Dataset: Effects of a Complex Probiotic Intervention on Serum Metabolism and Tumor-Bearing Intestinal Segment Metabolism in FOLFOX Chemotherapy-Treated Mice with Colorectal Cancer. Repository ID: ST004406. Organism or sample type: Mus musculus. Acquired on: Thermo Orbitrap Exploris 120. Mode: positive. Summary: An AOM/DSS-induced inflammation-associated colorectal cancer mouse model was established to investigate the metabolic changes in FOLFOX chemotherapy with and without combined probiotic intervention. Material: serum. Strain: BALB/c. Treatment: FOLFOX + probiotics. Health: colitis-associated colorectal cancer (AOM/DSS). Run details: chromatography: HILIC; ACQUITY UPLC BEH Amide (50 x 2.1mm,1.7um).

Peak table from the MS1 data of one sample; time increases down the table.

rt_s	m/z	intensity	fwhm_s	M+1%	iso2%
176	265.116	6.7e4	4	-	-
176	346.072	6.4e4	5	-	-
176	379.064	6.2e4	4	-	-
176	192.098	6.2e4	5	-	-
176	287.093	5.9e4	3	-	-
176	546.353	5.5e4	3	-	-
176	202.180	5.4e4	6	-	-
176	195.123	5.3e4	5	-	-
176	111.066	5.1e4	18	-	-
176	105.074	1.3e6	4	10	-
176	243.095	1.3e6	3	-	-
176	127.098	8.3e5	17	-	-
176	157.083	3.2e5	6	-	-
176	196.023	2.7e5	5	-	-
176	259.069	2.3e5	3	-	-
176	169.986	2.1e5	4	-	-
176	185.960	1.4e5	5	-	-
176	177.050	8.3e4	4	-	-
176	547.174	6.9e4	3	-	-
176	75.055	4.7e4	4	-	-
177	453.285	2.9e5	3	-	-
177	184.090	2.1e5	5	-	-
177	245.100	1.5e5	3	-	-
177	74.024	1.3e5	4	-	-
177	182.032	8.4e4	6	-	-
178	140.002	2.6e6	17	-	-
178	73.084	1.1e6	4	-	-
178	148.097	1.0e6	5	7	-
178	129.066	7.6e5	3	-	-
178	169.058	5.5e5	2	-	-
178	262.165	5.3e5	4	-	-
178	147.076	5.2e5	3	-	-
178	216.054	4.0e5	3	-	-
178	227.103	3.5e5	4	-	-
178	142.035	3.4e5	22	11	13
178	145.134	2.5e5	3	-	-
178	241.093	2.1e5	4	-	-
178	119.084	2.0e5	4	-	-
178	130.050	1.8e5	4	-	-
178	241.080	1.7e5	2	-	-
178	200.077	1.6e5	3	-	-
178	116.986	1.5e5	6	-	-
178	84.044	1.3e5	32	-	-
178	260.149	1.1e5	8	-	-
178	337.142	1.1e5	3	-	-
178	408.180	9.7e4	3	-	-
178	142.086	9.6e4	17	-	-
178	309.138	8.5e4	4	-	-
178	80.049	7.4e4	3	-	-
178	288.253	7.2e4	4	-	-
178	184.003	7.2e4	4	-	-
178	280.162	6.6e4	6	-	-
178	171.113	5.3e4	4	-	-
178	170.096	5.1e4	5	-	-
178	308.101	5.0e4	4	-	-
178	375.098	5.7e5	6	-	-
178	130.098	5.3e5	18	-	-
178	98.975	4.9e5	23	-	-
178	162.112	4.7e5	3	-	-
178	446.135	3.6e5	6	19	-
178	144.102	3.3e5	3	-	-
178	228.098	2.3e5	4	-	-
178	144.138	1.7e5	26	-	-
178	172.097	1.7e5	3	-	-
178	234.027	1.4e5	3	-	-
178	232.154	1.3e5	3	-	-
178	119.016	1.3e5	3	-	-
178	497.319	1.2e5	4	-	-
178	228.196	1.2e5	4	-	-
178	473.136	7.9e4	6	-	-
178	834.601	7.9e4	3	-	-
178	517.173	7.6e4	4	-	-
178	143.995	6.4e4	5	-	-
178	788.612	6.1e4	3	-	-
178	232.118	6.1e4	6	-	-
178	344.228	5.9e4	4	-	-
178	176.983	5.9e4	4	-	-
178	177.007	5.8e4	4	-	-
178	183.113	5.6e4	15	-	-
178	658.511	5.3e4	4	-	-
178	185.092	4.9e4	4	-	-
178	199.108	4.9e4	5	-	-
178	496.421	4.5e4	5	-	-
179	276.180	1.1e6	3	-	-
179	318.191	8.0e5	3	-	-
179	293.063	4.9e5	3	-	-
179	178.024	1.5e5	3	-	-
179	121.105	1.2e5	3	-	-
179	281.090	9.4e4	5	-	-
179	534.296	5.8e4	6	-	-
179	327.078	4.4e4	5	-	-
180	241.155	1.7e6	3	-	-
180	380.256	1.2e5	18	-	-
181	267.110	1.5e6	3	12	-
181	568.249	1.3e6	3	-	-
181	85.028	6.8e5	3	-	-
181	205.121	5.6e5	3	-	-
181	145.049	5.0e5	3	-	-
181	226.105	4.1e5	3	-	-
181	182.081	3.5e5	4	-	-
181	226.084	3.0e5	5	-	-
181	201.934	2.3e5	5	-	-
181	296.927	1.7e5	7	-	-
181	249.964	1.5e5	4	-	-
181	193.998	2.8e6	5	6	16
181	294.929	1.1e6	7	-	-
181	279.110	7.7e5	3	-	-
181	495.091	7.1e5	3	-	-
181	291.975	5.8e5	4	-	-
181	593.070	5.4e5	3	-	-
181	278.952	5.3e5	6	18	30
181	520.036	4.3e5	3	-	-
181	274.910	3.7e5	5	-	-
181	487.930	3.5e5	3	-	-
181	429.887	2.6e5	4	-	-
181	347.941	2.5e5	4	-	-
181	182.058	2.3e5	3	-	-
181	422.059	2.2e5	3	-	-
181	497.089	1.9e5	2	-	-
181	527.866	1.6e5	3	-	-
181	314.845	1.5e5	6	-	-
181	178.951	1.5e5	3	-	-
181	431.770	1.3e5	5	-	-
181	313.899	1.3e5	6	-	-
181	312.902	1.2e5	6	-	-
181	318.783	1.1e5	6	-	-
181	635.413	9.9e4	6	-	-
181	636.721	9.3e4	5	-	-
181	225.970	8.5e4	4	-	-
181	811.607	8.3e4	8	-	-
181	358.853	7.8e4	4	-	-
182	666.760	2.8e6	3	-	-
182	568.783	2.8e6	3	10	45
182	635.987	1.7e6	3	-	-
182	764.737	1.7e6	3	-	-
182	486.837	1.7e6	3	-	-
182	428.796	1.6e6	3	-	-
182	330.819	1.5e6	4	-	-
182	724.802	1.5e6	3	-	-
182	316.920	1.4e6	4	7	21
182	628.803	1.3e6	3	19	25
182	192.907	1.2e6	3	-	-
182	392.906	1.2e6	5	10	21
182	218.943	1.1e6	5	-	-
182	584.814	1.0e6	3	-	-
182	766.720	1.0e6	3	-	-
182	336.890	9.7e5	3	-	-
182	608.718	8.8e5	3	-	-
182	389.952	8.6e5	4	-	-
182	180.872	8.3e5	5	-	-
182	472.785	8.1e5	3	-	-
182	414.897	7.8e5	3	-	-
182	488.836	7.5e5	3	-	-
182	526.773	6.9e5	3	-	-
182	668.738	6.8e5	3	33	-
182	630.783	6.4e5	3	-	-
182	864.702	6.1e5	3	-	-
182	532.846	5.9e5	3	-	-
182	414.763	5.8e5	5	-	-
182	624.750	5.7e5	3	-	-
182	512.874	5.7e5	3	-	-
182	510.741	5.7e5	3	-	-
182	768.700	5.6e5	3	-	-
182	238.913	5.4e5	3	-	-
182	376.929	5.3e5	5	16	27
182	586.813	5.2e5	3	-	-
182	806.651	5.1e5	3	-	-
182	166.951	5.0e5	5	-	-
182	139.915	5.0e5	6	-	-
182	706.695	4.9e5	3	-	-
182	530.824	4.9e5	3	39	-
182	274.852	4.8e5	3	-	-
182	610.721	4.6e5	3	-	-
182	866.691	4.5e5	3	-	-
182	474.803	4.3e5	3	-	-
182	490.883	4.1e5	4	-	-
182	454.832	4.0e5	3	-	-
182	632.762	4.0e5	3	-	-
182	552.809	3.8e5	3	-	-
182	474.784	3.7e5	3	-	-
182	670.720	3.5e5	3	-	-
182	140.936	3.3e5	3	-	-
182	300.121	3.2e5	3	-	-
182	585.907	3.1e5	3	-	-
182	770.681	3.1e5	3	-	-
182	356.855	3.0e5	4	-	-
182	632.789	3.0e5	3	-	-
182	194.905	2.9e5	3	-	-
182	112.896	2.8e5	5	-	-
182	650.787	2.7e5	3	-	-
182	588.860	2.6e5	3	-	-
182	388.861	2.6e5	3	-	-
182	237.892	2.6e5	3	-	-
182	434.867	2.5e5	3	-	-
182	572.739	2.5e5	3	-	-
182	566.708	2.4e5	3	-	-
182	514.872	2.3e5	3	-	-
182	416.895	2.3e5	3	-	-
182	391.950	2.3e5	3	-	-
182	374.809	2.2e5	3	-	-
